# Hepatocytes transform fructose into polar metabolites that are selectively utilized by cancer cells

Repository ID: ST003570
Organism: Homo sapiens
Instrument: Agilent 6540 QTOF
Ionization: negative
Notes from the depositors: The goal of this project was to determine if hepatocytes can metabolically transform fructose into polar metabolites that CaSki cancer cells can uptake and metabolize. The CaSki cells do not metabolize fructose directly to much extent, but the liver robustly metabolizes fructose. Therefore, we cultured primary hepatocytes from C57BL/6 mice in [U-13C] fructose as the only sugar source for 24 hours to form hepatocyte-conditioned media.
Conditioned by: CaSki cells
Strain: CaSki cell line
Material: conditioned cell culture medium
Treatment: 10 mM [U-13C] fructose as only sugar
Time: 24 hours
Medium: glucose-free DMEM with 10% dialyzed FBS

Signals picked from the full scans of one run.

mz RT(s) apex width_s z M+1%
309.281 67 1.8e3 8 - -
367.360 67 1.7e3 8 - -
331.266 67 1.3e3 7 - -
272.927 67 1.1e3 23 - -
490.968 67 7.3e2 36 - -
258.243 67 7.2e2 4 - -
751.547 67 5.7e2 8 - -
337.060 68 1.9e3 6 - -
319.232 68 1.6e3 5 - -
494.978 68 1.3e3 47 - -
497.172 68 1.2e3 11 - -
178.844 68 1.1e3 24 - -
118.958 68 1.1e3 4 - -
544.974 68 1.1e3 31 - -
628.777 68 9.6e2 5 - -
748.543 68 9.1e2 7 - -
115.002 68 7.3e2 14 - -
562.873 69 1.7e3 52 - -
229.058 69 1.7e3 4 - -
236.108 69 1.5e3 6 - -
213.186 69 1.5e3 8 - -
395.248 69 1.4e3 9 - -
656.237 69 1.4e3 4 - -
1173.775 69 1.2e3 4 1 94
461.261 69 1.2e3 4 - -
312.305 69 1.2e3 9 - -
241.077 69 1.1e3 7 - -
185.154 69 1.0e3 6 - -
221.155 69 8.9e2 6 - -
421.130 69 8.7e2 5 - -
1177.798 69 8.0e2 4 - -
176.849 69 6.2e2 9 - -
766.548 70 1.9e3 7 1 63
796.392 70 1.7e3 4 1 47
269.143 70 1.4e3 9 - -
388.167 70 1.1e3 7 - -
415.244 70 9.4e2 6 - -
459.205 70 8.8e2 5 - -
165.038 70 8.4e2 8 - -
536.511 71 1.6e3 6 1 56
387.214 71 1.5e3 4 - -
275.069 71 1.3e3 5 - -
892.577 71 1.3e3 9 - -
904.565 71 1.1e3 6 - -
954.576 71 8.1e2 6 - -
644.957 71 7.2e2 9 - -
162.965 72 1.8e3 6 - -
806.588 72 1.3e3 8 - -
494.973 72 1.2e3 14 - -
132.870 72 1.1e3 22 - -
169.120 72 9.1e2 4 - -
689.178 72 9.0e2 5 - -
644.965 72 7.9e2 18 - -
808.587 72 7.6e2 5 - -
932.584 72 7.5e2 8 - -
778.575 72 6.9e2 11 - -
498.296 73 1.9e3 8 - -
875.682 73 1.5e3 13 1 67
221.086 73 1.3e3 6 - -
496.283 73 1.2e3 10 - -
250.033 73 1.1e3 10 - -
281.162 73 1.0e3 6 - -
807.563 73 9.4e2 4 - -
780.569 73 8.3e2 7 - -
982.010 73 7.7e2 11 - -
411.230 73 6.2e2 9 - -
254.248 74 1.9e3 8 - -
597.232 74 1.5e3 4 - -
239.070 74 1.4e3 7 - -
699.606 74 1.0e3 11 - -
793.575 74 8.8e2 8 - -
859.658 74 7.4e2 7 - -
231.126 75 1.8e3 6 - -
791.599 75 1.8e3 8 - -
85.030 75 1.5e3 9 - -
59.013 75 1.3e3 10 - -
285.206 75 1.0e3 6 - -
790.570 75 6.6e2 6 - -
475.057 76 1.8e3 5 - -
345.082 76 1.7e3 7 - -
761.549 76 1.2e3 10 - -
541.027 76 1.1e3 5 - -
762.571 76 1.1e3 8 - -
789.583 76 1.0e3 4 - -
336.331 76 1.0e3 18 - -
97.029 76 9.0e2 4 - -
408.129 76 8.8e2 5 - -
119.050 76 8.1e2 5 - -
876.678 76 7.3e2 12 - -
199.012 76 7.1e2 7 - -
749.550 76 7.0e2 5 - -
694.965 76 5.6e2 16 - -
201.117 77 1.6e3 5 - -
280.984 77 1.5e3 10 - -
785.551 77 1.4e3 8 1 52
204.981 77 1.4e3 9 - -
198.188 77 1.3e3 8 - -
305.156 77 1.3e3 8 - -
199.008 77 9.8e2 7 - -
490.974 77 9.3e2 12 - -
